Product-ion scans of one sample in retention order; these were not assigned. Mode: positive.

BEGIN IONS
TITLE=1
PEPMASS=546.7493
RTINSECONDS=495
149.0598 4
161.0950 8
175.1139 3
203.1108 6
219.0973 3
219.1094 1
219.1777 5
220.1119 5
235.1671 12
261.1425 17
261.1545 3
276.1708 49
417.3436 6
419.3369 5
473.3925 24
483.5204 2
487.4495 9
490.3922 7
528.4641 4
529.4615 100
END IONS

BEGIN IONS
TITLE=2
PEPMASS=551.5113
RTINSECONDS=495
107.0503 14
108.0526 13
109.0563 4
149.0601 25
150.0631 25
151.0658 13
152.0681 3
163.1125 4
164.1156 4
165.1179 3
167.0708 10
168.0730 14
169.0759 9
206.1261 2
420.3553 14
421.3580 53
422.3602 60
476.4191 5
477.4211 42
478.4249 100
534.4883 16
551.5136 86
END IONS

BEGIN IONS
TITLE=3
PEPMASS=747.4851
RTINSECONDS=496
217.0177 100
235.0305 2
553.4634 90
747.4899 95
END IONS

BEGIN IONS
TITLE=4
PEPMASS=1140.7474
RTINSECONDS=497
184.0721 5
593.5912 21
758.4822 2
946.7239 100
1068.7178 4
1068.7491 1
1069.7494 2
1082.7548 2
1140.7446 37
END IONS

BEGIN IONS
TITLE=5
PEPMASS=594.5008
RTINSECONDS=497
161.0968 27
203.1074 28
217.1569 8
219.0985 3
259.1677 8
275.1707 3
276.1692 4
309.3253 8
310.3152 35
311.3131 21
327.3405 9
328.3259 2
328.3426 9
473.3991 41
487.4449 4
501.4719 2
529.4606 100
530.4642 8
545.4552 4
546.4659 3
576.5873 2
594.5040 14
END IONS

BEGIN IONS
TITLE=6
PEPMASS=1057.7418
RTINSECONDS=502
184.0736 6
885.6688 8
999.7540 4
1009.6659 11
1044.7432 1
1045.7440 2
1046.7538 100
1047.7623 3
1048.7645 3
1049.7604 2
1050.7559 1
1057.7445 15
END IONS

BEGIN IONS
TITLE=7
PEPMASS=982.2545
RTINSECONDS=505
223.0620 3
266.9976 2
281.0548 3
297.0759 2
299.0625 1
341.0163 5
355.0683 16
359.0251 2
371.0997 15
373.0818 2
429.0851 7
445.1164 13
503.1140 3
519.1373 5
810.6119 1
834.7047 2
893.6658 2
895.7069 1
920.9379 1
923.8126 1
952.1855 1
982.2585 100
END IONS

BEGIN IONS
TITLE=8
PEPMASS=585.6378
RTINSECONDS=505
59.0624 5
116.9695 7
134.9796 4
195.0358 100
373.0614 11
END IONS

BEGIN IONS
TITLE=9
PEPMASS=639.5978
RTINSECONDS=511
59.0633 37
195.0327 8
217.0195 14
253.0931 15
312.2992 7
339.2933 16
490.4187 25
546.3798 18
579.3590 14
604.5172 17
619.2097 5
639.6002 100
END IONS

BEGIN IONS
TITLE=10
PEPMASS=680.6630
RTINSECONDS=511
59.0630 15
264.2697 1
381.2961 1
409.3339 1
439.2056 1
495.2617 6
551.3253 6
575.4957 1
604.6017 4
607.3901 8
622.6099 1
662.6421 2
663.4514 25
678.5014 1
680.6641 100
END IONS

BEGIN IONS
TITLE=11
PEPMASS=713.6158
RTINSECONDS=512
59.0635 25
195.0337 6
325.2834 6
655.6107 2
695.6620 2
713.6140 100
END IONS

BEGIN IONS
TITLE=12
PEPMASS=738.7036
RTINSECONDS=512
59.0625 14
180.0010 4
196.9918 5
311.2407 4
313.2739 4
393.2386 6
450.3186 5
544.5043 7
561.4746 14
576.4971 3
577.5176 3
580.5386 21
605.5630 7
623.4963 54
623.5160 16
670.5872 6
680.6072 4
703.5674 18
703.5866 3
721.4842 19
721.5877 53
738.6938 100
END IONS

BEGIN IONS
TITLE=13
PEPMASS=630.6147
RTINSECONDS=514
59.0606 2
252.2700 7
264.2676 23
282.2809 5
552.2901 2
556.5054 1
557.4907 2
557.5100 5
557.5403 3
595.5609 4
612.6039 11
630.6072 100
END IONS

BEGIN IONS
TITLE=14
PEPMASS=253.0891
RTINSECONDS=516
59.0631 43
88.9369 3
114.9528 3
116.9681 79
134.9784 6
152.9882 3
195.0355 100
253.0884 12
END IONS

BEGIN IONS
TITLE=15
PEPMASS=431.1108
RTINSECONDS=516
116.9680 21
134.9799 4
152.9893 2
195.0363 65
237.0451 2
237.0818 100
371.0582 1
431.1091 11
END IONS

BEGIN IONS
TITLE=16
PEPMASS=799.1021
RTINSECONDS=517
59.0636 4
217.0174 50
393.0310 3
411.0449 100
587.0659 2
605.0718 36
635.5946 3
763.6348 1
799.0948 20
END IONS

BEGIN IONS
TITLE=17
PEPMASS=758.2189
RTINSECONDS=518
147.0660 1
149.0441 1
207.0305 1
221.0827 3
225.0417 1
266.9961 1
281.0507 15
295.1005 1
299.0596 3
326.9647 2
341.0164 7
355.0685 5
359.0253 1
369.1218 1
415.0356 6
429.0863 9
474.9991 1
503.1033 13
741.1858 1
758.2166 100
END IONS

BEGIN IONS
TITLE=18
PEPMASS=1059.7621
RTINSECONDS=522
184.0744 6
356.0690 1
445.1210 1
887.6830 3
1000.7528 4
1001.7710 100
1011.6707 5
1011.7205 1
1012.7001 2
1022.7357 5
1048.7657 42
1049.7771 3
END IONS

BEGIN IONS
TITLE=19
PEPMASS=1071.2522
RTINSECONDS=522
865.7042 6
887.6838 79
888.6832 6
1011.6644 100
1012.6805 14
1048.7584 5
1049.7688 13
1050.7670 3
1071.2457 11
END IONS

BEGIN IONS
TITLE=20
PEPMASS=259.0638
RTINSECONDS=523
98.9824 4
113.9836 2
156.9708 2
157.9776 2
158.0140 6
178.0776 2
180.9807 1
199.0014 2
200.9483 2
217.0169 12
218.0206 17
239.0047 1
259.0637 100
END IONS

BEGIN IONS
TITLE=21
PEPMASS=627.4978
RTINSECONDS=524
195.0356 3
217.0204 4
239.0002 19
243.1378 6
263.1851 4
348.3071 7
355.0200 5
393.0294 7
397.0645 2
407.3509 8
433.0222 5
433.3629 2
511.3560 3
511.3723 19
513.3803 5
567.4432 3
568.4321 7
569.4428 2
569.4664 6
569.4924 3
609.0313 6
627.4956 100
END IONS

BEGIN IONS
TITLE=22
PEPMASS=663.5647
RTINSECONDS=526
59.0627 19
123.1233 1
439.1936 3
439.2032 4
439.2313 1
441.3828 2
455.0039 3
495.2649 23
495.3033 3
551.3238 14
581.4955 3
607.3618 1
607.3848 30
610.3979 1
645.6243 6
663.5685 100
END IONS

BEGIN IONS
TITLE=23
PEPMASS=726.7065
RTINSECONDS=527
59.0647 13
237.0864 2
363.2948 8
425.3420 5
453.3498 5
495.4359 4
523.4648 3
611.5352 1
629.5172 1
644.5544 5
650.6509 1
668.6093 32
668.6548 4
685.4288 22
726.7029 100
END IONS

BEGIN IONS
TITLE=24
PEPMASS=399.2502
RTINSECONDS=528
59.0624 9
180.9760 4
199.0695 24
214.9481 13
217.0135 10
217.0254 4
238.8737 5
256.9616 26
258.9663 4
274.9726 4
299.1511 4
320.8715 16
325.0080 4
338.9695 100
339.0485 8
340.9417 7
382.1989 2
399.2457 93
END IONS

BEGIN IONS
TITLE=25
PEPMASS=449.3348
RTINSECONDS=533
59.0629 79
116.9664 6
128.9597 4
195.0361 29
196.0395 6
197.0433 7
232.9936 4
239.0002 3
253.0913 3
254.0926 6
255.0038 5
255.0939 11
255.1794 3
318.9823 4
361.0249 2
366.9702 5
388.9203 2
388.9983 2
391.0692 8
405.0305 3
431.0187 5
449.3357 100
END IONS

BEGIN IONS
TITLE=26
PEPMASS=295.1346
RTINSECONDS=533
59.0630 1
114.9524 2
116.9684 52
134.9779 7
152.9886 3
195.0361 83
237.0826 100
END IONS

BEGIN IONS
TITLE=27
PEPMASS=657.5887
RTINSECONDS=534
59.0631 8
240.2467 1
309.0456 2
310.0437 2
328.0597 2
355.2910 2
356.2910 4
369.2982 4
370.2996 5
383.3127 12
384.3170 13
411.3496 3
412.3482 3
440.3888 2
551.5069 5
552.5080 20
580.5501 3
584.5338 6
592.3776 6
622.4070 1
640.4422 4
657.5922 100
END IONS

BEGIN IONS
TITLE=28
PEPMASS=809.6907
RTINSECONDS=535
59.0628 6
385.2821 3
421.2272 5
523.4619 3
536.4312 3
550.4539 2
573.5179 3
604.5203 3
615.5751 7
647.5630 28
689.6451 3
711.6127 3
711.6463 3
727.4726 20
749.4888 4
749.6018 5
776.6142 8
792.5992 2
792.6475 10
792.6949 2
807.0719 2
809.6896 100
END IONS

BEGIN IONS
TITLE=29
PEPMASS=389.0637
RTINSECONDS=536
116.9680 36
134.9787 4
152.9891 3
195.0362 100
263.0181 1
329.0074 2
345.0243 1
371.0545 19
389.0639 6
END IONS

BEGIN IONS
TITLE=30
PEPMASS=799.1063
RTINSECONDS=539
217.0177 50
393.0316 3
409.7290 2
411.0467 100
587.0576 2
605.0744 32
799.1058 19
END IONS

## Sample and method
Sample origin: Mus musculus
Sample: method: positive ion mode; health: diabetic; genotype: db/db diabetic; material: Retina
Study: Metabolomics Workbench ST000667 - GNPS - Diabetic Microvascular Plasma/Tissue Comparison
